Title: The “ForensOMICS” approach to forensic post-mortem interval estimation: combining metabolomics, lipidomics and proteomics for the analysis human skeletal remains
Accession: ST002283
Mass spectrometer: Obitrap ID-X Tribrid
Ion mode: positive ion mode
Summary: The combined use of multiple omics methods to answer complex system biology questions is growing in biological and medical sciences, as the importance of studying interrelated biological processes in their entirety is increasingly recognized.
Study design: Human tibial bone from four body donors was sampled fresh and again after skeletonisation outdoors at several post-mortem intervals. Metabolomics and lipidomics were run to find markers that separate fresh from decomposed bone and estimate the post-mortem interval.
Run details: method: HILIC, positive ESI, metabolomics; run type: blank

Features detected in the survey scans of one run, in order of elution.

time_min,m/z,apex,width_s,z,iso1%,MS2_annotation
2.04,548.394,3.0e6,2,3,86,
2.04,513.388,2.9e6,2,2,58,
2.04,563.069,2.9e6,2,3,89,
2.04,733.519,2.8e6,2,2,101,
2.04,533.719,2.3e6,2,3,94,
2.04,505.391,2.0e6,2,2,51,
2.04,491.375,1.8e6,2,2,47,
2.04,578.413,1.4e6,2,-,-,
2.04,524.375,1.3e6,2,3,95,
2.04,469.362,6.7e5,2,-,-,
2.04,483.378,5.7e5,2,2,71,
2.04,228.196,4.7e5,2,-,-,
2.04,513.322,3.9e5,3,-,-,
2.04,832.635,2.8e5,3,-,-,
2.05,304.300,9.7e6,4,1,24,
2.05,681.495,8.4e6,2,2,77,
2.05,703.508,7.8e6,2,2,71,
2.05,725.521,6.7e6,2,2,82,
2.05,747.534,6.0e6,2,2,73,
2.05,769.547,5.6e6,2,2,77,
2.05,791.560,3.9e6,2,2,95,
2.05,711.506,3.5e6,2,2,80,
2.05,755.532,2.8e6,2,2,79,
2.05,813.573,2.8e6,2,2,83,
2.05,777.544,2.0e6,2,1,44,
2.05,835.586,1.8e6,2,2,103,
2.05,215.125,1.1e6,3,-,-,
2.05,904.693,5.4e5,2,1,45,
2.05,948.719,5.3e5,2,1,54,
2.05,964.715,5.0e5,2,1,58,
2.05,992.745,4.9e5,2,1,51,
2.05,876.662,4.0e5,2,-,-,
2.05,342.373,3.7e5,3,-,-,
2.05,860.666,3.4e5,3,-,-,
2.05,259.151,2.8e5,3,-,-,
2.05,193.143,2.3e5,3,-,-,
2.06,242.284,8.0e5,3,1,21,
2.06,268.175,7.0e5,3,-,-,
2.06,256.300,5.8e5,3,-,-,C17H38N+
2.06,281.196,4.2e5,4,-,-,C13H29O6+
2.06,258.279,4.2e5,3,-,-,
2.06,318.279,2.9e5,3,-,-,
2.07,200.237,6.4e5,5,-,-,
2.07,214.253,6.3e5,2,-,-,
2.07,273.131,2.9e5,3,-,-,
2.08,230.247,8.8e5,4,1,14,
2.09,209.138,6.1e5,3,-,-,
2.10,223.154,7.0e5,3,1,12,
2.10,296.170,3.4e5,3,-,-,
2.10,494.653,2.5e5,5,-,-,
2.10,267.180,2.4e5,3,-,-,
2.11,643.405,2.3e6,5,-,-,
2.11,687.431,2.3e6,5,2,64,
2.11,144.982,2.2e6,3,1,5,
2.11,709.444,2.1e6,5,2,73,
2.11,523.000,2.1e6,5,3,85,
2.11,537.676,2.0e6,5,3,93,
2.11,567.026,1.8e6,5,3,80,
2.11,493.650,1.7e6,5,3,76,
2.11,775.484,1.6e6,5,2,65,
2.11,552.351,1.6e6,5,3,115,
2.11,753.470,1.6e6,5,1,35,
2.11,581.702,1.4e6,6,3,98,
2.11,731.959,1.4e6,5,1,14,
2.11,621.894,1.3e6,5,-,-,
2.11,596.377,1.2e6,5,1,28,
2.11,797.496,1.2e6,5,2,78,
2.11,611.052,1.1e6,5,3,77,
2.11,479.309,8.9e5,5,3,46,
2.11,819.509,8.7e5,6,2,93,
2.11,464.299,7.9e5,5,-,-,
2.11,841.522,7.6e5,5,2,89,
2.11,508.994,7.5e5,5,-,-,
2.11,625.728,7.4e5,6,3,102,
2.11,655.079,6.7e5,3,3,62,
2.11,863.536,6.0e5,5,2,99,
2.11,640.403,5.3e5,6,3,100,
2.11,385.379,4.1e5,3,1,28,
2.11,669.754,3.2e5,3,3,82,
2.11,907.562,3.0e5,5,2,80,
2.11,103.955,2.8e5,2,-,-,
2.11,121.966,2.4e5,3,-,-,
2.12,494.811,1.3e6,2,1,16,
2.12,471.795,6.9e5,3,-,-,
2.12,885.549,4.3e5,5,2,89,
2.12,453.785,2.9e5,3,-,-,
2.12,303.883,2.7e5,2,-,-,
2.12,509.328,2.5e5,5,-,-,
2.12,312.201,2.3e5,3,-,-,
2.12,184.985,2.3e5,2,-,-,
2.12,492.816,2.3e5,8,-,-,
2.14,665.418,2.4e6,5,2,65,
2.14,621.392,1.9e6,5,1,30,
2.14,731.458,1.8e6,5,1,29,
2.14,508.325,1.8e6,5,3,72,
2.14,599.379,1.6e6,5,2,55,
2.14,643.907,1.5e6,5,2,43,
2.14,478.974,1.4e6,5,1,9,
2.14,596.712,1.0e6,5,3,57,
2.14,494.319,5.1e5,5,-,-,
2.14,464.634,4.9e5,5,-,-,
2.14,611.721,4.2e5,5,-,-,
2.14,568.029,2.5e5,6,-,-,
2.14,524.003,2.2e5,4,-,-,
2.15,577.366,1.5e6,6,2,61,
2.15,753.972,1.3e6,5,-,-,
2.15,533.340,1.2e6,5,2,56,
2.15,555.353,1.1e6,5,2,61,
2.15,511.327,1.1e6,5,2,43,
2.15,467.301,9.0e5,5,2,56,
2.15,489.314,8.6e5,6,2,49,
2.15,445.288,7.2e5,7,2,51,
2.15,688.434,6.5e5,5,-,-,
2.15,173.460,5.1e5,5,-,-,
2.15,688.935,2.5e5,5,-,-,
2.15,357.347,2.4e5,3,-,-,
2.15,272.258,2.4e5,3,-,-,
2.15,929.575,2.3e5,6,-,-,
2.16,423.275,6.5e5,5,2,47,
2.16,401.262,5.1e5,5,2,35,
2.16,784.489,2.6e5,5,1,52,
2.17,740.463,4.7e5,5,1,43,
2.17,379.249,2.7e5,5,2,32,
2.18,696.437,6.6e5,6,1,42,
2.19,608.385,8.5e5,8,1,32,
2.19,652.411,8.3e5,7,1,29,C28H62NO15+
2.25,520.332,1.8e6,6,1,26,
2.25,564.358,1.2e6,7,1,26,
2.26,476.306,2.1e6,6,1,21,
2.29,432.280,2.0e6,6,1,22,
2.34,388.254,1.8e6,7,1,15,
2.34,371.228,2.3e5,7,1,18,
2.37,344.228,1.3e6,7,1,13,
2.37,327.201,6.2e5,7,1,15,
2.39,305.157,4.9e5,2,1,11,
2.39,131.162,2.7e5,5,-,-,
2.41,188.201,5.3e5,4,1,11,
2.44,160.169,4.6e5,8,1,9,C9H22NO+
2.50,432.280,1.7e6,5,-,-,
2.50,305.157,6.2e5,5,-,-,
2.50,477.310,3.3e5,5,1,20,
2.50,349.183,3.2e5,5,-,-,
2.50,218.108,3.0e5,8,-,-,
2.50,393.210,2.2e5,4,-,-,
2.53,388.254,1.8e6,5,1,17,
2.53,344.228,1.5e6,5,1,16,
2.53,476.306,1.5e6,5,-,-,
2.53,520.332,9.5e5,5,1,24,
2.53,300.201,8.1e5,5,1,16,
2.53,564.358,6.0e5,5,1,30,
2.53,608.385,4.7e5,5,1,23,
2.53,371.228,3.0e5,5,1,21,
2.54,195.122,1.5e7,6,1,8,
2.54,239.149,6.0e6,5,1,11,
2.54,217.104,3.1e6,8,-,-,
2.54,283.175,1.6e6,5,1,15,
2.54,133.086,1.3e6,6,1,7,
2.54,261.130,9.4e5,7,-,-,
2.54,240.180,9.4e5,8,1,16,
2.54,327.201,7.1e5,5,1,13,
2.54,177.112,6.8e5,6,1,8,
2.54,145.097,3.7e5,17,-,-,
2.54,652.411,3.2e5,5,-,-,
2.54,433.284,3.1e5,5,1,21,
2.54,256.175,2.6e5,6,-,-,
2.55,130.159,3.2e6,11,1,9,
2.55,284.206,4.4e5,7,1,12,
2.56,494.812,6.8e5,2,-,-,
2.56,471.796,4.2e5,2,-,-,
2.58,188.201,4.6e5,3,1,12,
2.63,173.078,2.0e6,8,1,6,
2.63,151.096,9.9e5,9,1,7,
2.63,133.086,3.8e5,4,-,-,
2.63,173.458,2.3e5,2,-,-,
2.77,139.050,2.3e5,7,-,-,
2.78,121.039,4.3e5,7,-,-,
2.88,493.650,2.2e5,19,-,-,
2.91,643.405,2.5e5,22,2,78,
2.92,494.811,8.4e5,2,1,13,
2.92,471.795,4.8e5,2,1,9,
2.92,173.459,2.3e5,5,-,-,
2.93,145.097,2.8e6,11,1,7,
2.93,103.086,3.1e5,9,-,-,
2.93,687.432,2.5e5,22,2,83,
2.94,127.086,4.0e5,10,-,-,
2.94,621.392,2.7e5,22,2,58,
2.99,665.419,2.5e5,20,-,-,
3.10,144.982,3.8e5,62,-,-,
3.10,146.980,2.2e5,129,-,-,
3.28,298.186,5.8e5,6,1,11,C12H28NO7+
3.32,188.128,4.6e5,11,1,9,
3.34,254.160,2.3e5,5,1,11,
3.40,118.122,3.0e5,5,-,-,
3.78,144.982,3.1e5,11,-,-,
3.85,173.460,2.3e5,6,-,-,
3.93,145.097,3.1e5,13,-,-,
4.06,494.812,5.0e5,9,-,-,
4.06,471.796,3.0e5,9,-,-,
4.06,173.459,2.2e5,4,-,-,
4.36,145.097,3.2e5,11,1,8,
